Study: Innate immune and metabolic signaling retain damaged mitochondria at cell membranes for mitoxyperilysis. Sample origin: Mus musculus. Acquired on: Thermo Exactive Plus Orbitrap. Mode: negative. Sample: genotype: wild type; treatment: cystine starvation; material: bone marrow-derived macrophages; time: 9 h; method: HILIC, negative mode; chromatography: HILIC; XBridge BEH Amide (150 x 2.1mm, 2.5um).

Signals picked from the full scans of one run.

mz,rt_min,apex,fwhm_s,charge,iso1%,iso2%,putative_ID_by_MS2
298.9427,2.11,1.7e7,10,1,4,4,
188.9863,2.19,1.4e6,12,1,5,3,C6H5O5S-
187.0070,2.24,1.5e7,12,1,8,4,
172.9913,2.24,3.1e6,15,1,6,3,
265.1475,2.28,1.1e7,10,1,13,4,
293.1789,2.28,1.9e6,10,1,12,3,
168.9894,2.32,4.7e6,12,1,2,-,
465.3041,2.32,2.7e6,12,1,29,4,
212.9791,2.32,1.3e6,12,1,3,-,
273.1269,2.36,1.9e6,15,2,23,-,
200.9994,2.40,1.9e6,12,1,4,33,
126.9050,2.40,1.9e6,20,-,-,-,
165.0227,2.44,1.0e7,15,1,5,4,C5H9O4S-
212.0023,2.49,1.5e6,15,1,7,3,
339.1999,2.57,3.4e6,15,1,19,4,
325.1842,2.61,6.5e6,15,1,19,4,
311.1685,2.65,8.3e6,12,1,18,4,
112.9856,2.69,7.1e6,18,1,2,-,
297.1529,2.69,4.6e6,13,1,16,3,
68.9953,2.69,2.1e6,15,1,0,-,
307.0974,3.11,7.9e7,15,1,21,2,C19H15O4-
110.9757,3.19,1.0e7,37,1,1,4,
250.1446,3.40,5.8e6,10,1,15,-,
233.1545,3.77,1.4e6,10,1,14,-,
205.1597,3.86,4.0e6,10,1,14,-,
239.0595,4.02,1.5e6,10,1,5,7,
61.9878,4.31,9.9e7,49,1,0,1,
165.0556,4.43,1.1e7,10,1,10,-,
188.0387,4.43,3.5e6,7,1,6,3,C7H10NO3S-
171.0121,4.47,3.4e6,10,1,7,3,
165.0410,4.51,2.1e6,18,1,3,49,
283.2640,4.72,9.5e6,18,1,19,1,
255.2327,4.89,2.0e7,20,1,17,1,
114.0196,5.05,1.4e6,10,-,-,-,
129.0558,5.22,3.9e8,7,-,-,-,
80.9165,5.22,1.6e8,7,-,-,-,
78.9186,5.22,1.5e8,7,-,-,-,
149.0608,5.22,1.1e8,7,-,-,-,
157.1234,5.22,6.9e7,9,1,7,-,C9H17O2-
121.0295,5.22,6.9e7,7,-,-,-,
115.0401,5.22,5.2e7,7,-,-,-,
165.0557,5.22,4.5e7,7,-,-,-,
94.9808,5.22,4.2e7,7,-,-,-,
171.1391,5.22,2.6e7,9,1,6,-,
115.0765,5.22,1.9e7,7,-,-,-,
143.1078,5.22,1.7e7,9,1,6,-,
773.5374,5.22,1.6e7,7,1,46,7,
253.1443,5.22,1.2e7,7,-,-,-,
747.5201,5.22,8.1e6,7,1,43,-,
209.1547,5.22,8.0e6,7,-,-,-,
101.0607,5.22,7.4e6,7,-,-,-,
185.1183,5.22,7.4e6,9,-,-,-,
143.0714,5.22,6.7e6,7,-,-,-,
171.1027,5.22,6.5e6,7,-,-,-,
745.5045,5.22,6.2e6,7,-,-,-,
180.0336,5.22,5.8e6,9,-,-,-,
249.1130,5.22,5.7e6,7,-,-,-,
179.0713,5.22,5.7e6,7,-,-,-,
201.1132,5.22,4.9e6,9,-,-,-,
87.0450,5.22,4.8e6,7,-,-,-,
173.1183,5.22,4.0e6,9,-,-,-,
771.5216,5.22,3.5e6,7,1,46,-,
301.1654,5.22,2.9e6,7,-,-,-,
269.1387,5.22,2.7e6,7,-,-,-,
185.0820,5.22,2.2e6,7,-,-,-,
145.0505,5.22,2.0e6,12,-,-,-,
217.1080,5.22,1.7e6,7,-,-,-,
103.0400,5.22,1.7e6,12,-,-,-,
185.1547,5.22,1.6e6,12,1,5,-,
127.0401,5.22,1.6e6,14,-,-,-,
169.0870,5.22,1.5e6,7,-,-,-,
199.1340,5.22,1.5e6,7,-,-,-,
719.4887,5.22,1.5e6,7,-,-,-,
155.1077,5.22,1.4e6,9,-,-,-,
141.0921,5.22,1.4e6,7,-,-,-,
199.0976,5.22,1.3e6,9,-,-,-,
227.1286,5.22,1.3e6,9,-,-,-,
99.0451,5.22,1.3e6,9,-,-,-,
509.2880,5.25,1.4e8,7,1,27,-,
555.2734,5.25,3.6e7,7,-,-,-,LPG 22:6; C28H45O9P [M-H]-
297.1343,5.25,2.0e7,7,1,14,-,C15H21O6-
131.0714,5.25,1.7e7,7,-,-,-,C6H11O3-
357.1555,5.25,7.4e6,7,-,-,-,
73.0291,5.25,6.3e6,11,-,-,-,
869.5591,5.25,4.4e6,7,-,-,-,
145.0870,5.25,4.2e6,7,1,2,-,
463.2646,5.25,3.2e6,7,2,45,-,
333.1109,5.25,3.1e6,7,-,-,-,
508.2758,5.25,2.9e6,9,-,-,-,
482.2602,5.25,2.6e6,7,-,-,-,
137.0244,5.25,2.5e6,14,-,-,-,
85.0293,5.25,2.3e6,26,-,-,-,
271.2275,5.25,2.1e6,9,-,-,-,
159.0663,5.25,2.0e6,9,-,-,-,
512.3072,5.25,1.9e6,9,-,-,-,
216.9811,5.25,1.9e6,9,-,-,-,
307.1120,5.25,1.8e6,9,-,-,-,
449.2491,5.25,1.8e6,7,2,39,-,
335.1076,5.25,1.6e6,7,-,-,-,
187.0976,5.25,1.4e6,14,-,-,-,
484.2758,5.25,1.4e6,9,1,26,-,
299.2590,5.25,1.2e6,9,-,-,-,
270.1166,5.25,1.2e6,7,-,-,-,
885.5531,5.29,1.3e8,9,1,50,22,
883.5380,5.29,5.3e7,9,1,51,-,
861.5540,5.29,2.6e7,9,1,50,11,PI 36:2; C45H83O13P [M-H]-
857.5229,5.29,2.2e7,7,1,49,-,
116.9286,5.29,1.4e7,29,-,-,-,
859.5390,5.29,1.1e7,7,1,47,-,C45H81O13P [M-H]-
255.2328,5.29,1.0e7,21,1,16,-,
788.5482,5.29,4.0e6,9,1,48,-,
871.5383,5.29,3.2e6,7,-,-,-,
786.5323,5.29,3.1e6,9,1,43,-,
873.5545,5.29,2.0e6,7,1,53,-,
87.0086,5.29,1.8e6,21,-,-,-,
251.0923,5.29,1.7e6,12,-,-,-,
882.5260,5.29,1.7e6,7,-,-,-,
810.5320,5.29,1.5e6,7,1,49,-,
99.0088,5.29,1.4e6,16,-,-,-,
833.5211,5.33,4.9e6,9,1,60,-,PI 34:2; C43H79O13P [M-H]-
835.5366,5.33,4.4e6,12,1,47,14,PI 34:1; C43H81O13P [M-H]-
760.5172,5.33,3.2e6,9,-,-,-,C40H76NO10P [M-H]-
117.9287,5.33,1.5e6,26,-,-,-,
283.2641,5.37,3.7e6,24,1,18,1,
129.0194,5.37,1.3e6,26,-,-,-,
121.0407,5.41,1.6e6,12,1,4,-,
141.0170,5.49,4.0e6,20,1,3,1,
115.0401,5.74,2.4e6,55,-,-,-,
80.9165,5.95,1.6e7,20,-,-,-,
78.9186,5.95,1.5e7,20,-,-,-,
80.9165,6.98,9.9e6,27,-,-,-,
78.9186,6.98,9.6e6,27,-,-,-,
122.9758,7.07,2.1e6,129,1,1,4,
80.9164,7.31,1.7e8,12,-,-,-,
78.9185,7.31,1.7e8,12,-,-,-,
182.8248,7.31,1.9e6,12,-,-,-,
160.8429,7.31,1.9e6,10,-,-,-,
166.0179,7.64,1.4e6,30,1,3,3,
161.0245,7.89,3.0e6,15,1,8,-,
129.0558,7.93,2.4e7,22,1,7,-,C6H9O3-
115.0401,8.30,1.5e7,30,1,5,-,C5H7O3-
117.0558,8.55,3.3e6,20,1,4,-,
319.0758,8.55,1.5e6,10,-,-,-,C15H15N2O4S-
94.9808,8.68,1.5e6,17,-,-,-,
332.0591,8.76,6.0e6,17,1,11,37,
192.0668,8.92,6.7e6,10,1,10,-,
333.1112,8.92,2.5e6,17,1,14,30,
369.0683,9.17,2.0e6,15,1,15,34,C16H18N2O4S [M+Cl]-
192.0490,9.21,1.6e7,15,1,11,4,C10H10NOS-
333.0915,9.21,1.3e7,15,1,16,4,Penicillin G; C16H18N2O4S [M-H]-
289.1016,9.21,2.9e6,15,1,14,3,C15H17N2O2S-
293.0964,9.25,1.4e6,12,1,14,-,
116.9286,9.29,5.9e6,37,-,-,-,
166.0510,9.29,4.5e6,39,1,7,-,Pyridoxal; C8H9NO3 [M-H]-
129.0194,9.33,2.7e6,51,-,-,-,C5H5O4-
85.0293,9.33,2.0e6,51,1,3,-,
94.9808,9.33,2.0e6,17,-,-,-,
309.0914,9.37,1.5e6,20,1,11,3,C14H17N2O4S-
150.8867,9.41,1.2e6,46,-,-,-,
555.2735,9.45,1.4e6,12,1,30,-,LPG 22:6; C28H45O9P [M-H]-
178.0511,9.49,4.8e6,17,1,8,-,
92.9280,9.54,1.4e7,76,-,-,-,
96.9221,9.54,1.5e6,76,-,-,-,
279.0807,9.58,3.3e7,12,1,13,4,C13H15N2O3S-
94.9250,9.58,9.4e6,76,-,-,-,
303.1384,9.58,7.9e6,10,1,13,3,C13H23N2O4S-
509.2881,9.58,6.7e6,12,1,25,3,
339.1151,9.58,2.3e6,10,1,12,34,C13H24ClN2O4S-
245.0964,9.62,6.7e6,12,1,9,3,C10H17N2O3S-
315.0575,9.62,1.4e6,12,1,12,32,
337.1228,9.66,5.1e6,15,1,15,-,C16H21N2O4S-
373.0995,9.66,1.2e6,15,1,15,35,
115.0401,9.70,2.9e7,15,1,5,-,C5H7O3-
128.0176,9.70,3.3e6,27,-,-,-,
172.0075,9.70,1.2e6,24,1,4,3,C6H6NO3S-
117.0557,9.74,7.3e6,12,1,4,-,C5H9O3-
295.0757,9.78,1.2e6,12,1,9,4,
190.0544,9.90,1.2e7,15,1,7,4,N-acetyl-dl-methionine; C7H13NO3S [M-H]-
243.1349,9.90,5.9e6,12,1,10,1,
126.0020,9.90,1.2e6,27,1,4,2,
134.8947,9.94,5.7e6,93,-,-,-,
277.0596,9.94,5.7e6,59,1,10,33,
136.8918,9.94,1.7e6,93,-,-,-,
123.9021,9.94,1.2e6,44,-,-,-,
134.8654,10.06,2.5e6,56,-,-,-,
321.0948,10.10,6.9e6,20,1,12,7,
150.0561,10.10,3.4e6,52,-,-,-,C8H8NO2-
357.0715,10.10,1.4e6,17,1,10,33,
168.0667,10.14,1.3e7,59,-,-,-,pyridoxine; C8H11NO3 [M-H]-
737.5391,10.31,1.2e7,12,1,44,32,
761.5852,10.31,3.0e6,12,1,45,11,
73.0291,10.35,1.2e6,185,-,-,-,
103.0401,10.39,1.8e6,20,1,3,-,
261.0912,10.43,2.7e6,15,1,10,3,C10H17N2O4S-
204.0433,10.47,1.2e6,49,1,6,28,
192.0667,10.68,3.1e6,20,1,11,-,
885.5533,10.72,1.8e7,12,1,52,22,
883.5381,10.72,4.9e6,12,1,51,-,
464.3145,10.72,3.4e6,10,1,22,-,C23H47NO6P-
462.2989,10.76,4.9e6,12,1,23,-,C23H45NO6P-
